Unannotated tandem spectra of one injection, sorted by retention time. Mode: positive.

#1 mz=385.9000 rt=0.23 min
mz:
114.893, 191.040, 191.080, 80.949, 112.896, 369.007, 96.922, 134.020, 218.936, 270.876, 180.909, 333.194, 104.982, 236.947
rel_int:
999, 799, 477, 453, 358, 194, 186, 118, 88, 72, 58, 57, 56, 55

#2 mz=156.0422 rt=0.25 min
mz:
156.042, 74.097, 130.063, 110.071, 112.052, 96.969, 98.919, 96.922, 75.100, 131.066
rel_int:
999, 172, 119, 38, 17, 15, 10, 10, 9, 7

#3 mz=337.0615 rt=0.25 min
mz:
96.922, 337.061, 80.948, 204.024, 82.945, 279.055, 132.003, 203.077, 135.003, 150.977, 90.976, 164.930, 98.919, 175.045
rel_int:
999, 925, 289, 260, 235, 143, 142, 132, 91, 88, 82, 80, 78, 76

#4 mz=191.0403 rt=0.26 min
mz:
191.040, 135.003, 173.030, 134.019, 122.924, 80.948, 62.982, 132.987, 128.021, 174.014, 82.945, 174.149, 124.924, 133.065
rel_int:
999, 484, 197, 160, 156, 106, 94, 64, 52, 34, 32, 31, 30, 29

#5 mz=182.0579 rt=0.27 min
mz:
182.058, 125.021, 100.112, 140.068, 136.076
rel_int:
999, 116, 17, 9, 5

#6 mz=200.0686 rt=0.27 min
mz:
140.995, 200.071, 80.948, 82.945, 102.091, 134.019, 132.987, 90.976, 164.930, 141.998, 160.037, 156.078, 142.995
rel_int:
999, 782, 414, 319, 83, 74, 61, 60, 59, 51, 46, 44, 44

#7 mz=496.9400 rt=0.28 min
mz:
403.007, 460.966, 112.896, 80.948, 381.022, 135.003, 96.922, 114.893, 404.010, 98.919, 462.964, 82.945, 207.014, 191.040
rel_int:
999, 262, 228, 157, 121, 105, 101, 100, 100, 71, 56, 53, 47, 44

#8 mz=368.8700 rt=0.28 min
mz:
80.948, 135.003, 112.896, 96.922, 114.893, 191.040, 196.881, 98.919, 164.930, 82.945, 134.021, 180.905, 116.891, 138.906
rel_int:
999, 984, 738, 599, 557, 344, 206, 194, 185, 142, 136, 123, 113, 105

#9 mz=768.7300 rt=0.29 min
mz:
112.896, 114.893, 96.922, 98.919, 403.008, 80.948, 203.052, 191.040, 207.017, 116.892, 104.108, 418.988
rel_int:
999, 407, 286, 115, 84, 71, 61, 52, 46, 43, 37, 32

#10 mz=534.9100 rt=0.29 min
mz:
403.007, 112.896, 96.922, 460.966, 114.893, 381.025, 462.963, 418.980, 404.010, 98.919, 359.044, 80.948, 476.950, 135.003
rel_int:
999, 534, 342, 319, 250, 231, 219, 129, 127, 113, 72, 68, 65, 63

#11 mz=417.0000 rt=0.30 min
mz:
381.025, 199.991, 382.028, 255.032, 359.043, 323.019, 337.035, 269.047, 62.982
rel_int:
999, 288, 119, 91, 86, 68, 62, 48, 35

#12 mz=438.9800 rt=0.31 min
mz:
403.007, 381.025, 404.011, 160.060, 135.003, 199.990, 293.097, 150.977, 62.982, 154.969
rel_int:
999, 142, 119, 60, 59, 46, 44, 38, 33, 31

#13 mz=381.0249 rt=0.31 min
mz:
381.025, 203.053, 199.991, 135.003, 255.032, 164.930, 323.019, 150.977, 62.982, 337.035, 80.948, 191.040, 82.945, 269.047
rel_int:
999, 693, 619, 253, 200, 143, 142, 131, 129, 119, 86, 79, 78, 65

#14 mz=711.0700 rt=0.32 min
mz:
315.079, 375.017, 353.035, 337.061, 112.896, 316.082, 359.043, 331.053, 711.070, 376.019, 418.982, 114.893, 354.039, 204.027
rel_int:
999, 804, 624, 391, 161, 136, 127, 116, 98, 95, 81, 80, 77, 55

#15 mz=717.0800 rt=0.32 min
mz:
315.079, 381.025, 359.043, 199.991, 403.008, 112.896, 269.048, 331.054, 337.065, 203.080, 204.024, 316.083, 382.034, 255.036
rel_int:
999, 947, 624, 380, 310, 271, 215, 164, 146, 138, 128, 122, 113, 105

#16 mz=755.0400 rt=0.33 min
mz:
315.078, 112.896, 418.982, 337.066, 397.004, 381.031, 331.056, 316.086, 353.040, 403.013, 375.023, 257.079, 359.049, 185.034
rel_int:
999, 160, 156, 131, 121, 101, 98, 93, 85, 39, 38, 36, 34, 31

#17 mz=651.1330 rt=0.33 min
mz:
315.079, 359.043, 316.082, 269.048, 360.046
rel_int:
999, 467, 137, 65, 62

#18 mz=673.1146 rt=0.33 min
mz:
337.061, 315.078, 381.025, 338.064, 204.024, 316.082, 199.991, 673.115, 382.028, 203.076, 279.055, 359.044
rel_int:
999, 599, 358, 124, 83, 74, 70, 43, 42, 37, 36, 33

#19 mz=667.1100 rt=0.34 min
mz:
375.016, 315.079, 331.053, 376.019, 316.082, 377.016, 353.035
rel_int:
999, 530, 182, 119, 61, 58, 32

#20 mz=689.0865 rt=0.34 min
mz:
353.035, 315.079, 396.998, 354.039, 316.083, 337.061, 331.052, 355.034, 398.009, 315.044, 182.045
rel_int:
999, 830, 285, 123, 106, 95, 69, 65, 42, 36, 32

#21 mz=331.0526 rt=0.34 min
mz:
331.053, 287.054, 243.065, 225.058, 305.070, 199.078, 269.049, 56.965, 164.932, 261.079, 288.060, 181.067, 164.024, 217.088
rel_int:
999, 113, 73, 73, 46, 32, 32, 31, 22, 20, 15, 9, 8, 7

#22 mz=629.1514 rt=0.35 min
mz:
337.061, 315.079, 338.064, 204.024, 279.055
rel_int:
999, 153, 131, 68, 34

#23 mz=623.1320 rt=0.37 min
mz:
331.044, 287.054, 243.065, 305.064, 225.054, 332.048, 269.044, 349.055, 261.075, 288.061, 331.008, 315.085, 199.076, 330.989
rel_int:
999, 345, 204, 152, 124, 120, 80, 64, 55, 48, 47, 42, 41, 34

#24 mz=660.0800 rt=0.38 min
mz:
315.079, 369.003, 316.082, 182.044, 276.148
rel_int:
999, 151, 128, 37, 36

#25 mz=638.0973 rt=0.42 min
mz:
160.060, 293.097, 132.066, 294.105, 161.066
rel_int:
999, 643, 338, 94, 90

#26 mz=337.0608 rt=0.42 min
mz:
337.061, 204.024, 132.003, 279.055, 203.077, 175.045, 138.053, 247.066, 233.050, 221.087, 217.056, 178.009, 146.019, 218.076
rel_int:
999, 215, 129, 124, 114, 60, 58, 57, 46, 46, 44, 44, 41, 31

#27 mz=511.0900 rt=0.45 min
mz:
302.018, 120.081, 346.009, 166.086, 112.099, 210.050, 331.045, 347.013, 303.022, 172.029, 258.033, 230.001, 243.010, 162.010
rel_int:
999, 832, 751, 718, 684, 256, 212, 165, 160, 141, 110, 103, 94, 88

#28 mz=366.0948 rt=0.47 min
mz:
264.987, 324.000, 366.095, 239.009, 230.081, 280.011, 200.145, 120.081, 251.979, 158.961, 229.098, 283.003, 238.004, 281.995
rel_int:
999, 891, 702, 437, 256, 205, 203, 167, 158, 156, 153, 141, 137, 137

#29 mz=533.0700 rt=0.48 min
mz:
324.000, 264.987, 369.111, 367.991, 222.047, 325.010, 251.983, 369.006, 280.017, 240.056, 283.002, 210.053, 239.011, 353.029
rel_int:
999, 512, 282, 266, 183, 143, 134, 126, 123, 117, 116, 113, 62, 61

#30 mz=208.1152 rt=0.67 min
mz:
208.114, 84.960, 190.076, 184.969, 143.997, 148.066, 203.938, 147.065, 191.079, 186.965, 102.970, 146.060, 125.987, 174.987
rel_int:
999, 904, 807, 731, 442, 383, 309, 290, 276, 230, 185, 162, 159, 138

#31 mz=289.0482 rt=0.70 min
mz:
261.054, 279.064, 217.064, 262.057, 235.075, 192.033, 215.050, 243.043, 56.965, 174.022, 84.960, 233.063, 280.072, 261.028
rel_int:
999, 350, 176, 136, 123, 115, 91, 83, 72, 63, 54, 53, 47, 46

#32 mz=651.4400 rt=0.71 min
mz:
261.054, 447.135, 279.065, 316.063, 262.060, 188.073, 448.140, 400.127, 229.890, 315.080, 327.819, 105.915, 77.997
rel_int:
999, 606, 410, 91, 85, 80, 74, 72, 63, 60, 55, 51, 42

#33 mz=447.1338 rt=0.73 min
mz:
261.054, 279.065, 217.068, 262.061, 188.073, 235.078, 402.120, 192.036, 215.051, 316.065, 430.114, 280.071
rel_int:
999, 348, 157, 148, 139, 95, 91, 54, 52, 50, 45, 44

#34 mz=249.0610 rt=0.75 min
mz:
249.061, 226.955, 208.944, 203.939, 188.071, 185.930, 116.072, 117.989, 230.143, 137.061, 146.061, 202.129, 225.851, 229.149
rel_int:
999, 210, 124, 115, 92, 54, 25, 19, 17, 15, 15, 13, 13, 13

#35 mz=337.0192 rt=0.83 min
mz:
267.045, 215.086, 120.082, 197.079, 311.041, 166.088, 268.048, 279.060, 141.999, 315.887, 204.026, 293.027, 285.058, 154.000
rel_int:
999, 870, 596, 491, 491, 414, 340, 216, 175, 165, 163, 141, 131, 129

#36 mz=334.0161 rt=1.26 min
mz:
287.984, 224.023, 305.994, 196.028, 206.015, 242.037, 180.035, 178.020, 198.047, 288.991, 225.029, 289.986, 307.002, 316.986
rel_int:
999, 789, 334, 240, 185, 163, 162, 155, 148, 61, 51, 50, 49, 44

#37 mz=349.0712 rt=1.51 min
mz:
259.075, 277.085, 206.049, 116.003, 134.014, 260.083, 218.051, 203.085, 97.992, 260.060, 278.092, 321.082, 224.062, 188.040
rel_int:
999, 577, 280, 260, 208, 178, 164, 135, 130, 120, 54, 51, 51, 51

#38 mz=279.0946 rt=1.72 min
mz:
243.076, 215.081, 279.092, 261.086, 204.043, 124.087, 85.028, 149.024, 156.011, 244.084, 213.923, 216.088, 214.925, 108.045
rel_int:
999, 535, 510, 387, 294, 227, 222, 207, 195, 164, 134, 98, 96, 93

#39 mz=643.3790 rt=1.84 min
mz:
102.091, 260.116, 123.118, 202.110, 84.081, 342.194, 279.880, 84.077, 429.363, 580.995, 345.267, 357.930, 417.501, 357.435
rel_int:
999, 201, 176, 112, 80, 48, 38, 35, 34, 33, 33, 33, 31, 31

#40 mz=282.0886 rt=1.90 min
mz:
206.039, 124.087, 282.089, 158.007, 108.044, 207.042, 125.091, 205.047, 92.049, 159.010, 109.048, 213.113, 204.044, 157.015
rel_int:
999, 628, 437, 426, 287, 254, 190, 132, 131, 108, 98, 70, 65, 48

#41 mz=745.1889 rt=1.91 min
mz:
279.090, 204.044, 280.093, 124.087, 156.011, 279.047, 281.092
rel_int:
999, 281, 148, 85, 77, 33, 31

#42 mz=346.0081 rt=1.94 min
mz:
112.101, 302.024, 217.031, 172.032, 70.066, 186.048, 243.011, 262.994, 174.012, 99.093, 162.011, 303.027, 287.104, 261.019
rel_int:
999, 482, 211, 188, 161, 124, 112, 104, 104, 95, 92, 82, 58, 56

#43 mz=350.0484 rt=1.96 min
mz:
262.989, 280.999, 199.028, 181.017, 286.005, 304.021, 263.992, 244.983, 217.041, 200.034, 308.968, 282.004, 283.002, 299.013
rel_int:
999, 860, 704, 293, 267, 172, 135, 111, 90, 72, 61, 54, 34, 31

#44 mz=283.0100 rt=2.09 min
mz:
265.980, 223.970, 267.978, 225.968, 143.073, 117.057, 266.984, 224.974, 158.086, 187.063, 265.954, 237.006, 209.995, 239.003
rel_int:
999, 949, 731, 636, 253, 210, 147, 123, 60, 50, 47, 46, 43, 39

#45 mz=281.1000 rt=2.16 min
mz:
60.081, 222.031, 180.021, 224.028, 182.018, 223.035, 181.024, 61.084
rel_int:
999, 829, 663, 204, 139, 119, 78, 31

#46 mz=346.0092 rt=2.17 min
mz:
112.099, 302.018, 70.065, 217.027, 172.031, 346.014, 243.010, 230.002, 174.011, 113.104, 186.047, 114.936, 162.010, 171.994
rel_int:
999, 437, 220, 206, 142, 108, 106, 94, 88, 88, 84, 80, 79, 51

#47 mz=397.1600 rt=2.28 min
mz:
397.160, 361.183, 362.192
rel_int:
999, 45, 6

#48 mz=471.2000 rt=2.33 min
mz:
471.197, 435.220, 436.223, 156.077, 113.021, 311.080, 108.045, 259.119, 353.098
rel_int:
999, 57, 11, 10, 9, 8, 8, 7, 5

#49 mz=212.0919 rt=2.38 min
mz:
166.086, 212.095, 124.076, 184.097, 152.071, 194.081, 91.054, 150.091, 88.076, 167.090, 138.091, 83.022, 197.119, 119.062
rel_int:
999, 637, 594, 415, 340, 276, 181, 173, 167, 144, 128, 102, 90, 76

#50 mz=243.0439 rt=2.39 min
mz:
197.012, 215.023, 102.091, 105.033, 220.992, 179.004, 130.088, 198.018, 123.118, 220.031, 121.103, 169.087
rel_int:
999, 326, 235, 147, 145, 126, 92, 91, 82, 71, 32, 31

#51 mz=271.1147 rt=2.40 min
mz:
271.114
rel_int:
999

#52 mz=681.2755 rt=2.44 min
mz:
152.071, 285.122, 429.165, 267.112, 224.110, 430.168, 284.132, 286.133, 411.163, 266.122, 301.158, 299.143, 268.120, 225.106
rel_int:
999, 988, 986, 400, 289, 277, 229, 221, 185, 179, 169, 142, 134, 54

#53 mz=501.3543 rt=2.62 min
mz:
102.091, 501.352, 123.118, 118.087, 103.095, 128.108, 81.070
rel_int:
999, 334, 100, 85, 66, 39, 39

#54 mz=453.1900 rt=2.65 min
mz:
453.186, 115.040, 417.215, 413.269, 291.101, 418.218, 386.399, 104.108, 152.072, 116.057
rel_int:
999, 31, 29, 27, 24, 23, 21, 20, 20, 18

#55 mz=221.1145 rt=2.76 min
mz:
199.997, 176.981, 90.977, 174.985, 221.118, 175.030, 194.993, 198.003, 95.087, 163.113, 91.054, 153.982, 123.082, 198.979
rel_int:
999, 681, 354, 292, 276, 156, 147, 88, 60, 47, 47, 43, 43, 40

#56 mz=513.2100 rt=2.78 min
mz:
513.207, 477.237, 86.097, 95.130, 56.027, 50.022
rel_int:
999, 40, 39, 39, 32, 27

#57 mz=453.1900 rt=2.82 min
mz:
453.186, 417.218, 442.974, 61.988, 57.002
rel_int:
999, 62, 12, 9, 8

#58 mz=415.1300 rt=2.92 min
mz:
415.126, 375.857, 347.860, 119.087, 393.865, 123.118, 299.135, 201.104, 260.774, 63.992, 59.987, 50.073
rel_int:
999, 134, 66, 45, 41, 36, 31, 29, 27, 24, 21, 20

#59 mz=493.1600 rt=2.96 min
mz:
493.158, 190.088, 205.099, 365.117, 115.040, 388.362, 422.173, 136.077, 333.067, 201.052, 50.980
rel_int:
999, 67, 62, 56, 56, 51, 49, 47, 46, 43, 31

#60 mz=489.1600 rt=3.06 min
mz:
489.162, 453.188, 445.801, 51.937, 77.102, 107.880, 77.927, 55.964
rel_int:
999, 67, 48, 38, 38, 37, 32, 31

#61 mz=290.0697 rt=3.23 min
mz:
267.053, 285.064, 201.054, 56.965, 286.072, 268.061, 252.034, 81.070, 123.118, 202.110
rel_int:
999, 706, 235, 136, 128, 119, 40, 38, 34, 30

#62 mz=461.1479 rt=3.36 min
mz:
415.143, 341.105, 416.146, 342.109, 131.002, 149.012, 225.043, 112.992, 417.156, 397.140, 323.100, 415.089, 285.082, 207.035
rel_int:
999, 372, 299, 98, 90, 69, 59, 48, 45, 43, 40, 39, 35, 33

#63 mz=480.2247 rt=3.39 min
mz:
304.189, 86.096, 305.193, 285.188, 123.045, 201.095, 304.157, 123.118, 182.156, 286.191, 202.111, 131.050, 112.077, 451.483
rel_int:
999, 760, 279, 159, 140, 121, 58, 50, 45, 41, 38, 36, 34, 32

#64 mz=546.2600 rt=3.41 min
mz:
197.081, 198.087, 327.184, 390.765, 431.719, 123.119, 316.239, 102.092, 82.955, 182.952
rel_int:
999, 70, 44, 43, 43, 42, 41, 39, 39, 39

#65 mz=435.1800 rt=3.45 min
mz:
435.175, 84.081, 123.118, 149.025, 399.204, 89.060, 81.070, 67.055, 102.092, 95.086, 202.109, 380.879, 215.768, 145.050
rel_int:
999, 32, 32, 31, 24, 24, 21, 18, 17, 17, 16, 16, 15, 15

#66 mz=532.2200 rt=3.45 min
mz:
172.943, 445.155, 190.953, 195.959, 213.969, 427.154, 154.934, 446.166, 202.109, 133.103, 409.143, 261.306
rel_int:
999, 998, 823, 667, 589, 387, 296, 269, 95, 86, 77, 69

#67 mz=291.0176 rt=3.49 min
mz:
133.065, 160.060, 132.066, 268.002, 55.935, 194.002, 224.016, 228.011, 183.014, 286.012, 210.000, 134.070, 224.040, 225.046
rel_int:
999, 702, 375, 358, 228, 143, 133, 131, 128, 127, 125, 100, 99, 93

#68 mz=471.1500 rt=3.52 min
mz:
471.152, 123.118, 197.960, 154.000, 417.697, 133.065, 135.851, 54.001
rel_int:
999, 114, 74, 70, 69, 66, 60, 57

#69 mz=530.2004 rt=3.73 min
mz:
443.141, 172.943, 190.953, 425.130, 195.959, 444.144, 213.969, 407.119, 426.134, 154.932, 345.174, 363.184, 445.140, 327.162
rel_int:
999, 418, 364, 360, 306, 274, 271, 136, 105, 102, 87, 77, 69, 66

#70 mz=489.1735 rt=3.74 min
mz:
443.141, 425.129, 444.144, 172.943, 190.953, 407.126, 345.178, 363.189, 327.167, 426.140, 195.960, 213.971, 81.070, 154.934
rel_int:
999, 389, 322, 301, 211, 160, 144, 129, 121, 121, 72, 60, 51, 51

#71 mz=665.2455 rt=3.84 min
mz:
315.138, 188.071, 315.101, 233.091, 333.108, 443.145, 172.076, 511.195, 205.097, 269.093, 316.105, 316.142, 529.217, 215.085
rel_int:
999, 969, 860, 527, 270, 268, 242, 236, 222, 190, 165, 156, 141, 130

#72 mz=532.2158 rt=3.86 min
mz:
172.943, 190.953, 195.959, 445.157, 213.969, 154.932, 427.145, 446.168, 486.194, 428.153, 468.181, 326.672, 347.193, 313.355
rel_int:
999, 954, 945, 834, 799, 291, 255, 217, 185, 50, 48, 45, 45, 41

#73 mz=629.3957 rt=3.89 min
mz:
299.138, 381.315, 414.300, 399.332, 415.311, 416.312, 382.326, 351.140, 425.178, 127.113, 255.213, 253.198, 109.102, 145.103
rel_int:
999, 360, 349, 247, 153, 130, 111, 111, 110, 84, 65, 61, 56, 54

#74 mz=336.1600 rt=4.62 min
mz:
136.052, 124.112, 138.050, 336.160, 123.118, 242.140, 137.057, 81.070, 57.071, 163.040
rel_int:
999, 304, 171, 130, 120, 54, 50, 49, 34, 30

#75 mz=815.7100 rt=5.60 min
mz:
184.073, 185.077, 86.096, 125.000, 186.078
rel_int:
999, 117, 112, 46, 35

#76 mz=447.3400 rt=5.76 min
mz:
401.345, 95.086, 109.102, 403.363, 107.086, 57.071, 431.358, 71.086, 69.070, 149.135, 413.350, 123.118, 83.086, 395.743
rel_int:
999, 855, 798, 788, 748, 710, 702, 620, 615, 575, 546, 530, 524, 513

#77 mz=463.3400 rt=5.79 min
mz:
81.070, 57.071, 71.086, 95.086, 97.102, 445.375, 321.207, 167.071, 417.338, 67.055, 107.086, 109.102, 216.020, 429.384
rel_int:
999, 961, 893, 825, 808, 736, 659, 641, 621, 591, 569, 566, 533, 529

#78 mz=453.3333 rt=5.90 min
mz:
187.036, 453.334, 188.043, 413.272, 419.390, 57.071, 95.086
rel_int:
999, 344, 105, 97, 34, 32, 31

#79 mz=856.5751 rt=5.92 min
mz:
184.073, 86.097, 856.570, 146.983, 125.001, 486.520, 185.078, 347.100, 365.109, 74.900, 117.839
rel_int:
999, 408, 370, 163, 60, 47, 44, 43, 42, 35, 32

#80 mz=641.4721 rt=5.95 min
mz:
361.232, 362.235, 641.472, 325.210, 359.216
rel_int:
999, 224, 170, 40, 31

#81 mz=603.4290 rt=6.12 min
mz:
324.203, 267.132, 77.969, 116.992, 325.208, 268.140, 103.985, 131.009, 253.120, 267.106, 323.198, 145.025, 81.070, 69.071
rel_int:
999, 885, 388, 283, 258, 192, 172, 169, 121, 67, 56, 54, 53, 49

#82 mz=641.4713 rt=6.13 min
mz:
361.232, 362.236, 641.474, 361.191, 339.193
rel_int:
999, 239, 156, 46, 36

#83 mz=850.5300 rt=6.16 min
mz:
184.073, 86.096, 146.982, 87.100
rel_int:
999, 402, 359, 31

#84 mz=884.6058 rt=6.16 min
mz:
884.604, 365.104, 347.094, 184.076, 722.565, 185.045, 305.085, 86.097, 203.055, 348.103, 723.568, 146.983, 366.114, 201.039
rel_int:
999, 516, 388, 163, 136, 125, 80, 56, 54, 46, 39, 38, 37, 32

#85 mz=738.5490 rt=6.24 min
mz:
738.545, 184.074, 146.983, 508.836, 218.963, 485.502, 139.136, 96.967, 98.897, 86.097
rel_int:
999, 81, 79, 71, 65, 65, 61, 61, 57, 52

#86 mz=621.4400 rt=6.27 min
mz:
343.221, 341.206, 344.229, 62.982, 621.447, 184.075, 340.256, 325.211, 581.382, 387.443, 347.925, 409.245, 90.024, 63.933
rel_int:
999, 285, 137, 124, 118, 77, 68, 45, 44, 41, 38, 38, 33, 32

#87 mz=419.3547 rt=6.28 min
mz:
153.055, 419.353, 154.058, 365.253, 141.056
rel_int:
999, 372, 81, 80, 68

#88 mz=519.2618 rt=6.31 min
mz:
519.261, 363.171, 307.108, 419.234, 264.268, 251.046, 364.175, 420.237, 308.112, 475.305, 476.310, 57.071, 252.052, 184.075
rel_int:
999, 215, 110, 103, 98, 89, 68, 58, 36, 29, 26, 20, 11, 10

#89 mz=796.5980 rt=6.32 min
mz:
184.073, 198.089, 86.096, 146.982, 139.016, 125.000, 185.077, 60.082, 184.050, 199.095
rel_int:
999, 534, 247, 129, 73, 57, 53, 39, 35, 34

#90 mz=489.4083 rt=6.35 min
mz:
59.061, 447.344, 448.348, 449.360
rel_int:
999, 294, 230, 68

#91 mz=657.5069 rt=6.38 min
mz:
657.502, 287.684, 222.569, 157.265, 85.655, 105.315, 64.713, 99.974, 68.606, 50.154
rel_int:
999, 76, 72, 67, 63, 63, 61, 58, 54, 52

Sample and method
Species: Homo sapiens
Instrument: Q Exactive
Preparation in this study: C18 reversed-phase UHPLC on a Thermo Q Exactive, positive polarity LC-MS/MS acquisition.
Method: C18 RP-UHPLC, positive mode, Q Exactive
Material: blood plasma
Title: ONR HumanStudy
Repository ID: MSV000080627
